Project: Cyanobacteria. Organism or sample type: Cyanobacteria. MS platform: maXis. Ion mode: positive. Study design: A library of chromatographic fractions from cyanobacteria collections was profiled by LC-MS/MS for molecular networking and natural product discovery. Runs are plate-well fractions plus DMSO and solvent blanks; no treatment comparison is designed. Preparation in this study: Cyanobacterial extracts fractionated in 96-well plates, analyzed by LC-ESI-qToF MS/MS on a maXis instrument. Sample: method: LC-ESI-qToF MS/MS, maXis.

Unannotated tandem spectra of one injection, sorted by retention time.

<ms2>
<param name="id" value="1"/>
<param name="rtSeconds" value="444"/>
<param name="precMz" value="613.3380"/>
<ms2>
<peak mz="143.0869" i="10"/>
<peak mz="284.1260" i="10"/>
<peak mz="301.1902" i="12"/>
<peak mz="302.1908" i="10"/>
<peak mz="313.1743" i="10"/>
<peak mz="342.1991" i="11"/>
<peak mz="359.2198" i="15"/>
<peak mz="419.2839" i="11"/>
<peak mz="449.2865" i="26"/>
<peak mz="450.2908" i="13"/>
<peak mz="483.2075" i="12"/>
<peak mz="491.2963" i="89"/>
<peak mz="492.3093" i="28"/>
<peak mz="524.7781" i="11"/>
<peak mz="593.4193" i="9"/>
<peak mz="611.3195" i="24"/>
<peak mz="611.3799" i="18"/>
<peak mz="613.3299" i="100"/>
</ms2>
</ms2>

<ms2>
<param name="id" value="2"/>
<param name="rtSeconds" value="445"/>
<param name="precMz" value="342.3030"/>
<ms2>
<peak mz="75.0973" i="6"/>
<peak mz="171.0286" i="4"/>
<peak mz="171.1197" i="5"/>
<peak mz="226.2268" i="4"/>
<peak mz="233.1444" i="5"/>
<peak mz="264.2642" i="4"/>
<peak mz="270.2805" i="7"/>
<peak mz="282.2791" i="100"/>
<peak mz="282.3263" i="5"/>
<peak mz="283.2851" i="15"/>
<peak mz="300.2888" i="10"/>
<peak mz="304.6969" i="5"/>
<peak mz="317.6943" i="5"/>
<peak mz="324.2894" i="23"/>
<peak mz="325.2893" i="10"/>
<peak mz="334.7059" i="4"/>
<peak mz="340.2822" i="5"/>
<peak mz="342.2983" i="6"/>
</ms2>
</ms2>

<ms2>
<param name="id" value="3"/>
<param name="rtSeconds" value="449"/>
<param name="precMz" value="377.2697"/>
<ms2>
<peak mz="132.9871" i="8"/>
<peak mz="165.0906" i="8"/>
<peak mz="175.0068" i="8"/>
<peak mz="281.9199" i="9"/>
<peak mz="287.1087" i="11"/>
<peak mz="319.1642" i="8"/>
<peak mz="319.2637" i="8"/>
<peak mz="326.0906" i="12"/>
<peak mz="336.1926" i="9"/>
<peak mz="342.2063" i="10"/>
<peak mz="347.2159" i="8"/>
<peak mz="354.7159" i="8"/>
<peak mz="355.2108" i="8"/>
<peak mz="374.3012" i="14"/>
<peak mz="375.1798" i="8"/>
<peak mz="375.2575" i="10"/>
<peak mz="375.3049" i="21"/>
<peak mz="377.2668" i="100"/>
</ms2>
</ms2>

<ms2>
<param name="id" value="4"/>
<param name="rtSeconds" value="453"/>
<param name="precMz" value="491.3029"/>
<ms2>
<peak mz="134.1045" i="8"/>
<peak mz="156.0745" i="9"/>
<peak mz="167.1062" i="7"/>
<peak mz="226.9574" i="7"/>
<peak mz="271.1202" i="7"/>
<peak mz="273.0074" i="9"/>
<peak mz="294.1779" i="7"/>
<peak mz="295.8902" i="7"/>
<peak mz="306.6725" i="11"/>
<peak mz="337.1599" i="8"/>
<peak mz="339.2897" i="7"/>
<peak mz="354.8881" i="7"/>
<peak mz="361.1190" i="7"/>
<peak mz="386.3030" i="8"/>
<peak mz="405.2192" i="8"/>
<peak mz="467.7697" i="8"/>
<peak mz="489.3158" i="21"/>
<peak mz="491.2986" i="100"/>
</ms2>
</ms2>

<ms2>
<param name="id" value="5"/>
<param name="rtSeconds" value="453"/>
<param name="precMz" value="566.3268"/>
<ms2>
<peak mz="222.0674" i="23"/>
<peak mz="224.0646" i="10"/>
<peak mz="330.2397" i="15"/>
<peak mz="336.1852" i="9"/>
<peak mz="365.2097" i="100"/>
<peak mz="366.2147" i="44"/>
<peak mz="367.2113" i="36"/>
<peak mz="368.2153" i="13"/>
<peak mz="397.2002" i="19"/>
<peak mz="399.1978" i="7"/>
<peak mz="444.3073" i="61"/>
<peak mz="445.3161" i="17"/>
<peak mz="452.2496" i="11"/>
<peak mz="480.2854" i="48"/>
<peak mz="481.2902" i="25"/>
<peak mz="482.2851" i="17"/>
<peak mz="493.3053" i="10"/>
<peak mz="566.3216" i="25"/>
</ms2>
</ms2>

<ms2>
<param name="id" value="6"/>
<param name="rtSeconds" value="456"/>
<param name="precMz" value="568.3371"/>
<ms2>
<peak mz="222.0647" i="12"/>
<peak mz="330.2384" i="10"/>
<peak mz="365.2098" i="100"/>
<peak mz="366.2152" i="23"/>
<peak mz="367.2108" i="25"/>
<peak mz="397.2008" i="24"/>
<peak mz="398.1993" i="11"/>
<peak mz="444.3076" i="13"/>
<peak mz="445.3116" i="12"/>
<peak mz="446.3217" i="21"/>
<peak mz="480.2822" i="9"/>
<peak mz="481.2913" i="14"/>
<peak mz="482.2968" i="18"/>
<peak mz="484.2942" i="11"/>
<peak mz="493.3148" i="13"/>
<peak mz="566.2670" i="8"/>
<peak mz="566.3194" i="8"/>
<peak mz="568.3339" i="11"/>
</ms2>
</ms2>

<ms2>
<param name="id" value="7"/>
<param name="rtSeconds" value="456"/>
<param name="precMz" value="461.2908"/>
<ms2>
<peak mz="93.0694" i="11"/>
<peak mz="128.1511" i="11"/>
<peak mz="175.1516" i="9"/>
<peak mz="181.0037" i="11"/>
<peak mz="184.0690" i="11"/>
<peak mz="201.1215" i="9"/>
<peak mz="222.1569" i="12"/>
<peak mz="224.1246" i="9"/>
<peak mz="257.0549" i="9"/>
<peak mz="281.0486" i="9"/>
<peak mz="306.1015" i="9"/>
<peak mz="327.2881" i="10"/>
<peak mz="341.1654" i="12"/>
<peak mz="354.7383" i="9"/>
<peak mz="387.9945" i="11"/>
<peak mz="424.2720" i="12"/>
<peak mz="458.3074" i="12"/>
<peak mz="461.2867" i="100"/>
</ms2>
</ms2>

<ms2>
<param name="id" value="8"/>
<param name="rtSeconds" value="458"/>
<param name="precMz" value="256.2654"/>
<ms2>
<peak mz="90.0687" i="3"/>
<peak mz="117.0799" i="4"/>
<peak mz="123.0425" i="3"/>
<peak mz="126.0989" i="4"/>
<peak mz="153.1748" i="4"/>
<peak mz="163.1508" i="4"/>
<peak mz="189.1630" i="3"/>
<peak mz="191.9447" i="3"/>
<peak mz="214.8452" i="3"/>
<peak mz="215.1544" i="5"/>
<peak mz="225.1297" i="4"/>
<peak mz="254.2527" i="3"/>
<peak mz="256.2634" i="100"/>
</ms2>
</ms2>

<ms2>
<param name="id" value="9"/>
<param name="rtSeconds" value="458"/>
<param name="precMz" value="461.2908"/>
<ms2>
<peak mz="130.1615" i="6"/>
<peak mz="175.0516" i="5"/>
<peak mz="187.0854" i="6"/>
<peak mz="195.1753" i="5"/>
<peak mz="263.1237" i="5"/>
<peak mz="301.1850" i="5"/>
<peak mz="305.2145" i="5"/>
<peak mz="320.2031" i="6"/>
<peak mz="340.7320" i="5"/>
<peak mz="354.2402" i="5"/>
<peak mz="364.2342" i="5"/>
<peak mz="391.2861" i="5"/>
<peak mz="396.2415" i="5"/>
<peak mz="458.8061" i="5"/>
<peak mz="459.2210" i="5"/>
<peak mz="459.3380" i="9"/>
<peak mz="459.7826" i="5"/>
<peak mz="461.2888" i="100"/>
</ms2>
</ms2>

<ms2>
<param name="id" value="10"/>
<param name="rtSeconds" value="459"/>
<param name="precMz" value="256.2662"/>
<ms2>
<peak mz="113.0948" i="2"/>
<peak mz="116.1068" i="2"/>
<peak mz="119.0899" i="2"/>
<peak mz="150.0634" i="3"/>
<peak mz="155.0821" i="2"/>
<peak mz="157.0509" i="3"/>
<peak mz="165.1293" i="2"/>
<peak mz="173.0855" i="3"/>
<peak mz="182.0899" i="2"/>
<peak mz="195.9155" i="2"/>
<peak mz="198.2287" i="2"/>
<peak mz="213.0933" i="3"/>
<peak mz="233.0475" i="2"/>
<peak mz="236.1307" i="2"/>
<peak mz="237.0836" i="3"/>
<peak mz="245.0822" i="2"/>
<peak mz="250.1861" i="3"/>
<peak mz="256.2646" i="100"/>
</ms2>
</ms2>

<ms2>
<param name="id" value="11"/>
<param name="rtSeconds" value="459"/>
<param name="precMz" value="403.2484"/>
<ms2>
<peak mz="101.0304" i="8"/>
<peak mz="131.0873" i="8"/>
<peak mz="175.1151" i="7"/>
<peak mz="186.0556" i="7"/>
<peak mz="221.0584" i="7"/>
<peak mz="240.2399" i="7"/>
<peak mz="278.2124" i="17"/>
<peak mz="278.2507" i="7"/>
<peak mz="325.2139" i="12"/>
<peak mz="327.2312" i="7"/>
<peak mz="330.9926" i="8"/>
<peak mz="341.2433" i="7"/>
<peak mz="365.1467" i="7"/>
<peak mz="365.1958" i="16"/>
<peak mz="366.1969" i="7"/>
<peak mz="386.3822" i="7"/>
<peak mz="401.3353" i="8"/>
<peak mz="403.2466" i="100"/>
</ms2>
</ms2>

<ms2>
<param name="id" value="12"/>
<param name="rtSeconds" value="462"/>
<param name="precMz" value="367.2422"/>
<ms2>
<peak mz="168.8833" i="5"/>
<peak mz="172.1206" i="3"/>
<peak mz="212.2341" i="4"/>
<peak mz="229.0035" i="4"/>
<peak mz="242.2150" i="4"/>
<peak mz="281.1867" i="4"/>
<peak mz="282.1673" i="4"/>
<peak mz="311.7287" i="5"/>
<peak mz="312.1328" i="4"/>
<peak mz="315.1210" i="4"/>
<peak mz="319.1749" i="3"/>
<peak mz="325.2137" i="11"/>
<peak mz="325.3329" i="4"/>
<peak mz="326.2259" i="4"/>
<peak mz="328.7045" i="4"/>
<peak mz="343.2225" i="6"/>
<peak mz="365.1931" i="7"/>
<peak mz="367.2396" i="100"/>
</ms2>
</ms2>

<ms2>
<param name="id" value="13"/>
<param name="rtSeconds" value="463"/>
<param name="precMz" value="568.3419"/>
<ms2>
<peak mz="222.0656" i="16"/>
<peak mz="223.0655" i="10"/>
<peak mz="350.1861" i="11"/>
<peak mz="365.2101" i="100"/>
<peak mz="366.2133" i="40"/>
<peak mz="367.2101" i="24"/>
<peak mz="381.1894" i="11"/>
<peak mz="397.1974" i="18"/>
<peak mz="399.1962" i="16"/>
<peak mz="424.2554" i="21"/>
<peak mz="441.7237" i="9"/>
<peak mz="444.3021" i="14"/>
<peak mz="446.3190" i="14"/>
<peak mz="480.2777" i="16"/>
<peak mz="482.2957" i="28"/>
<peak mz="484.2943" i="21"/>
<peak mz="565.3279" i="10"/>
<peak mz="566.3800" i="11"/>
</ms2>
</ms2>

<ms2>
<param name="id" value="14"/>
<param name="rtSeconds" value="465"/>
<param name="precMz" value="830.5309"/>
<ms2>
<peak mz="288.9176" i="7"/>
<peak mz="299.0683" i="5"/>
<peak mz="340.9963" i="5"/>
<peak mz="367.2347" i="5"/>
<peak mz="385.1971" i="5"/>
<peak mz="405.9767" i="6"/>
<peak mz="448.2318" i="8"/>
<peak mz="666.9557" i="5"/>
<peak mz="711.4700" i="17"/>
<peak mz="712.4560" i="7"/>
<peak mz="712.5185" i="7"/>
<peak mz="751.7920" i="5"/>
<peak mz="754.5388" i="5"/>
<peak mz="786.4934" i="6"/>
<peak mz="827.4841" i="6"/>
<peak mz="828.4853" i="8"/>
<peak mz="828.5435" i="10"/>
<peak mz="830.5244" i="100"/>
</ms2>
</ms2>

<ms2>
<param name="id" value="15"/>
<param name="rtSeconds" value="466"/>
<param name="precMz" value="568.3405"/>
<ms2>
<peak mz="222.0634" i="21"/>
<peak mz="233.1384" i="6"/>
<peak mz="291.1962" i="8"/>
<peak mz="330.2418" i="14"/>
<peak mz="346.2357" i="7"/>
<peak mz="365.2104" i="100"/>
<peak mz="366.2155" i="35"/>
<peak mz="367.2096" i="19"/>
<peak mz="368.2055" i="18"/>
<peak mz="397.1969" i="24"/>
<peak mz="398.2018" i="9"/>
<peak mz="424.2575" i="14"/>
<peak mz="444.3128" i="6"/>
<peak mz="446.3266" i="8"/>
<peak mz="480.2894" i="10"/>
<peak mz="482.2963" i="14"/>
<peak mz="484.2959" i="10"/>
<peak mz="548.4664" i="6"/>
</ms2>
</ms2>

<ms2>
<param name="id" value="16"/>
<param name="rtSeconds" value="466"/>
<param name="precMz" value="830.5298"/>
<ms2>
<peak mz="167.1115" i="11"/>
<peak mz="168.1007" i="9"/>
<peak mz="187.0745" i="9"/>
<peak mz="229.8234" i="11"/>
<peak mz="240.0984" i="9"/>
<peak mz="246.0703" i="10"/>
<peak mz="303.0631" i="9"/>
<peak mz="383.2551" i="10"/>
<peak mz="486.2347" i="14"/>
<peak mz="584.2454" i="10"/>
<peak mz="602.7333" i="10"/>
<peak mz="605.8491" i="10"/>
<peak mz="712.4545" i="9"/>
<peak mz="714.3102" i="10"/>
<peak mz="770.5176" i="12"/>
<peak mz="810.5189" i="10"/>
<peak mz="828.4988" i="9"/>
<peak mz="830.5251" i="100"/>
</ms2>
</ms2>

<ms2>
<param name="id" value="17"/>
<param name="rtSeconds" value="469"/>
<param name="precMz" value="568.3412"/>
<ms2>
<peak mz="222.0692" i="14"/>
<peak mz="224.0634" i="21"/>
<peak mz="330.2408" i="17"/>
<peak mz="331.2505" i="13"/>
<peak mz="334.1900" i="20"/>
<peak mz="365.2103" i="100"/>
<peak mz="366.2134" i="49"/>
<peak mz="367.2078" i="51"/>
<peak mz="397.2000" i="22"/>
<peak mz="398.2008" i="14"/>
<peak mz="446.3263" i="33"/>
<peak mz="447.3244" i="23"/>
<peak mz="474.2783" i="12"/>
<peak mz="480.2949" i="15"/>
<peak mz="482.2917" i="24"/>
<peak mz="483.3043" i="16"/>
<peak mz="484.2970" i="12"/>
<peak mz="566.3113" i="12"/>
</ms2>
</ms2>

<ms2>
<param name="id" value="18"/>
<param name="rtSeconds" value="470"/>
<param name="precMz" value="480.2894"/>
<ms2>
<peak mz="56.9946" i="1"/>
<peak mz="135.0813" i="1"/>
<peak mz="136.0821" i="2"/>
<peak mz="149.0218" i="1"/>
<peak mz="278.2106" i="1"/>
<peak mz="302.0753" i="1"/>
<peak mz="386.7261" i="1"/>
<peak mz="420.2267" i="2"/>
<peak mz="421.2293" i="4"/>
<peak mz="448.2583" i="13"/>
<peak mz="449.2583" i="2"/>
<peak mz="450.2547" i="3"/>
<peak mz="451.2658" i="2"/>
<peak mz="477.2780" i="2"/>
<peak mz="477.3206" i="1"/>
<peak mz="478.2481" i="1"/>
<peak mz="478.3188" i="3"/>
<peak mz="480.2861" i="100"/>
</ms2>
</ms2>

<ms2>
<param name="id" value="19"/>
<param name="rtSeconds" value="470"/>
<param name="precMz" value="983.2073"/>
<ms2>
<peak mz="219.1040" i="7"/>
<peak mz="221.0434" i="9"/>
<peak mz="262.9335" i="8"/>
<peak mz="319.1467" i="7"/>
<peak mz="398.0857" i="7"/>
<peak mz="449.2709" i="7"/>
<peak mz="481.1760" i="9"/>
<peak mz="500.0829" i="13"/>
<peak mz="500.5905" i="9"/>
<peak mz="501.1026" i="7"/>
<peak mz="522.5954" i="8"/>
<peak mz="530.3355" i="7"/>
<peak mz="537.2271" i="7"/>
<peak mz="593.3469" i="7"/>
<peak mz="637.4042" i="7"/>
<peak mz="735.4713" i="7"/>
<peak mz="962.2488" i="7"/>
<peak mz="983.2001" i="100"/>
</ms2>
</ms2>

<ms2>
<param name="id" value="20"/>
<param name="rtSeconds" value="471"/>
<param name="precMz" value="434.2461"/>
<ms2>
<peak mz="91.0572" i="5"/>
<peak mz="99.0442" i="5"/>
<peak mz="159.0669" i="8"/>
<peak mz="177.0768" i="9"/>
<peak mz="182.1004" i="6"/>
<peak mz="184.0524" i="6"/>
<peak mz="185.1527" i="5"/>
<peak mz="219.0186" i="6"/>
<peak mz="219.2101" i="5"/>
<peak mz="284.0759" i="5"/>
<peak mz="290.1751" i="8"/>
<peak mz="295.9386" i="5"/>
<peak mz="381.3089" i="6"/>
<peak mz="405.1678" i="5"/>
<peak mz="417.3351" i="7"/>
<peak mz="425.3060" i="5"/>
<peak mz="431.2790" i="6"/>
<peak mz="434.2440" i="100"/>
</ms2>
</ms2>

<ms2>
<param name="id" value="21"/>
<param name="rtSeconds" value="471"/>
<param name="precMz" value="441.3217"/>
<ms2>
<peak mz="145.0193" i="9"/>
<peak mz="165.1112" i="11"/>
<peak mz="199.1456" i="11"/>
<peak mz="234.1848" i="9"/>
<peak mz="241.0460" i="9"/>
<peak mz="297.1413" i="10"/>
<peak mz="299.1306" i="10"/>
<peak mz="327.2351" i="9"/>
<peak mz="335.1357" i="11"/>
<peak mz="345.7161" i="12"/>
<peak mz="353.8698" i="12"/>
<peak mz="379.8388" i="10"/>
<peak mz="413.1935" i="9"/>
<peak mz="417.7483" i="9"/>
<peak mz="438.2395" i="10"/>
<peak mz="438.3204" i="11"/>
<peak mz="438.8013" i="11"/>
<peak mz="441.3171" i="100"/>
</ms2>
</ms2>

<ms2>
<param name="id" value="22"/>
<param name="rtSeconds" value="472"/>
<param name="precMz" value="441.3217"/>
<ms2>
<peak mz="125.1017" i="7"/>
<peak mz="135.0512" i="6"/>
<peak mz="195.1255" i="6"/>
<peak mz="220.9367" i="6"/>
<peak mz="232.0976" i="7"/>
<peak mz="263.7732" i="7"/>
<peak mz="271.1522" i="8"/>
<peak mz="282.1342" i="7"/>
<peak mz="282.2879" i="6"/>
<peak mz="292.1854" i="9"/>
<peak mz="305.9871" i="7"/>
<peak mz="369.2875" i="6"/>
<peak mz="371.1573" i="8"/>
<peak mz="424.2973" i="7"/>
<peak mz="425.2487" i="8"/>
<peak mz="438.2681" i="6"/>
<peak mz="439.3254" i="7"/>
<peak mz="441.3208" i="100"/>
</ms2>
</ms2>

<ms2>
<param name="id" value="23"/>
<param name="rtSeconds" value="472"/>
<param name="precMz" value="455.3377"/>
<ms2>
<peak mz="170.0854" i="11"/>
<peak mz="173.0814" i="10"/>
<peak mz="177.1589" i="10"/>
<peak mz="198.1501" i="10"/>
<peak mz="206.0248" i="9"/>
<peak mz="268.0432" i="11"/>
<peak mz="301.1715" i="9"/>
<peak mz="352.1129" i="9"/>
<peak mz="367.4200" i="10"/>
<peak mz="378.2042" i="11"/>
<peak mz="394.1414" i="9"/>
<peak mz="397.7286" i="10"/>
<peak mz="410.3270" i="14"/>
<peak mz="411.3197" i="11"/>
<peak mz="424.2189" i="11"/>
<peak mz="443.7128" i="9"/>
<peak mz="453.3174" i="100"/>
<peak mz="455.3361" i="50"/>
</ms2>
</ms2>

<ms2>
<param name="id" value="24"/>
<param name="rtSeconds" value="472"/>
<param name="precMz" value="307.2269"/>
<ms2>
<peak mz="116.0317" i="5"/>
<peak mz="135.1222" i="8"/>
<peak mz="136.1193" i="7"/>
<peak mz="170.0802" i="6"/>
<peak mz="177.1669" i="6"/>
<peak mz="199.1261" i="7"/>
<peak mz="218.7920" i="6"/>
<peak mz="243.0118" i="6"/>
<peak mz="255.1357" i="6"/>
<peak mz="259.2427" i="14"/>
<peak mz="262.2436" i="6"/>
<peak mz="287.2394" i="13"/>
<peak mz="289.2541" i="6"/>
<peak mz="292.7775" i="7"/>
<peak mz="295.1608" i="7"/>
<peak mz="305.1609" i="12"/>
<peak mz="305.2485" i="19"/>
<peak mz="307.2252" i="100"/>
</ms2>
</ms2>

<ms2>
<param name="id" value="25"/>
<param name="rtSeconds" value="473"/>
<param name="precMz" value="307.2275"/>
<ms2>
<peak mz="131.0940" i="1"/>
<peak mz="135.1163" i="2"/>
<peak mz="154.0554" i="1"/>
<peak mz="175.1518" i="2"/>
<peak mz="177.1652" i="2"/>
<peak mz="181.1211" i="1"/>
<peak mz="190.8850" i="1"/>
<peak mz="210.1580" i="1"/>
<peak mz="227.1797" i="1"/>
<peak mz="259.2424" i="15"/>
<peak mz="260.2448" i="4"/>
<peak mz="267.1903" i="1"/>
<peak mz="270.2401" i="1"/>
<peak mz="287.2425" i="2"/>
<peak mz="288.2765" i="1"/>
<peak mz="305.1655" i="4"/>
<peak mz="305.2492" i="7"/>
<peak mz="307.2256" i="100"/>
</ms2>
</ms2>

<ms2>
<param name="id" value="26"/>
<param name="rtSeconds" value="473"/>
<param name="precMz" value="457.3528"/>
<ms2>
<peak mz="103.0383" i="3"/>
<peak mz="124.8837" i="3"/>
<peak mz="135.1206" i="4"/>
<peak mz="138.0927" i="3"/>
<peak mz="208.0748" i="4"/>
<peak mz="219.0422" i="3"/>
<peak mz="235.2030" i="3"/>
<peak mz="246.1579" i="3"/>
<peak mz="298.1335" i="4"/>
<peak mz="315.1779" i="5"/>
<peak mz="317.2018" i="3"/>
<peak mz="362.2928" i="4"/>
<peak mz="407.8036" i="3"/>
<peak mz="410.3287" i="7"/>
<peak mz="421.2778" i="4"/>
<peak mz="424.2265" i="3"/>
<peak mz="454.3229" i="14"/>
<peak mz="457.3499" i="100"/>
</ms2>
</ms2>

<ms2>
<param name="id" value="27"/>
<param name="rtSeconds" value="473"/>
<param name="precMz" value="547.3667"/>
<ms2>
<peak mz="133.0813" i="11"/>
<peak mz="137.0588" i="13"/>
<peak mz="187.1481" i="10"/>
<peak mz="189.1691" i="12"/>
<peak mz="227.1662" i="14"/>
<peak mz="263.1309" i="9"/>
<peak mz="267.1155" i="9"/>
<peak mz="276.2030" i="13"/>
<peak mz="335.2174" i="11"/>
<peak mz="345.2744" i="16"/>
<peak mz="355.1175" i="10"/>
<peak mz="416.2815" i="9"/>
<peak mz="420.2780" i="15"/>
<peak mz="438.6848" i="10"/>
<peak mz="450.2417" i="9"/>
<peak mz="477.3217" i="19"/>
<peak mz="545.3914" i="100"/>
<peak mz="547.3619" i="64"/>
</ms2>
</ms2>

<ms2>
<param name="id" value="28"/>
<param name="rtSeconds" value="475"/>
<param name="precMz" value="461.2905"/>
<ms2>
<peak mz="179.1321" i="7"/>
<peak mz="206.0361" i="7"/>
<peak mz="213.0757" i="6"/>
<peak mz="271.2517" i="7"/>
<peak mz="278.2068" i="7"/>
<peak mz="322.1503" i="7"/>
<peak mz="361.7513" i="7"/>
<peak mz="374.2288" i="7"/>
<peak mz="375.1809" i="7"/>
<peak mz="394.3033" i="7"/>
<peak mz="436.2042" i="6"/>
<peak mz="444.2157" i="7"/>
<peak mz="457.3669" i="7"/>
<peak mz="458.3536" i="39"/>
<peak mz="458.7808" i="7"/>
<peak mz="459.3039" i="10"/>
<peak mz="459.3586" i="15"/>
<peak mz="461.2883" i="100"/>
</ms2>
</ms2>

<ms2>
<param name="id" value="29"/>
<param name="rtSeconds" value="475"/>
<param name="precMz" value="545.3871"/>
<ms2>
<peak mz="137.0588" i="8"/>
<peak mz="189.1679" i="15"/>
<peak mz="211.1861" i="10"/>
<peak mz="225.1865" i="8"/>
<peak mz="255.1420" i="8"/>
<peak mz="279.2072" i="8"/>
<peak mz="292.1875" i="15"/>
<peak mz="333.2029" i="9"/>
<peak mz="339.9393" i="8"/>
<peak mz="384.7096" i="9"/>
<peak mz="419.2758" i="17"/>
<peak mz="468.7004" i="9"/>
<peak mz="497.2792" i="8"/>
<peak mz="506.7978" i="9"/>
<peak mz="515.4304" i="9"/>
<peak mz="542.3821" i="8"/>
<peak mz="543.2116" i="9"/>
<peak mz="545.3829" i="100"/>
</ms2>
</ms2>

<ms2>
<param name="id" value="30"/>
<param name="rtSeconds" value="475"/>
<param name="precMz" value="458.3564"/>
<ms2>
<peak mz="99.0481" i="16"/>
<peak mz="128.0702" i="19"/>
<peak mz="227.0356" i="16"/>
<peak mz="279.1240" i="15"/>
<peak mz="307.1192" i="15"/>
<peak mz="323.9636" i="16"/>
<peak mz="332.2206" i="14"/>
<peak mz="344.1197" i="21"/>
<peak mz="345.7124" i="14"/>
<peak mz="381.1701" i="14"/>
<peak mz="388.1674" i="17"/>
<peak mz="405.0636" i="18"/>
<peak mz="410.3280" i="17"/>
<peak mz="439.4059" i="14"/>
<peak mz="445.2270" i="15"/>
<peak mz="455.3308" i="38"/>
<peak mz="456.3312" i="26"/>
<peak mz="458.3533" i="100"/>
</ms2>
</ms2>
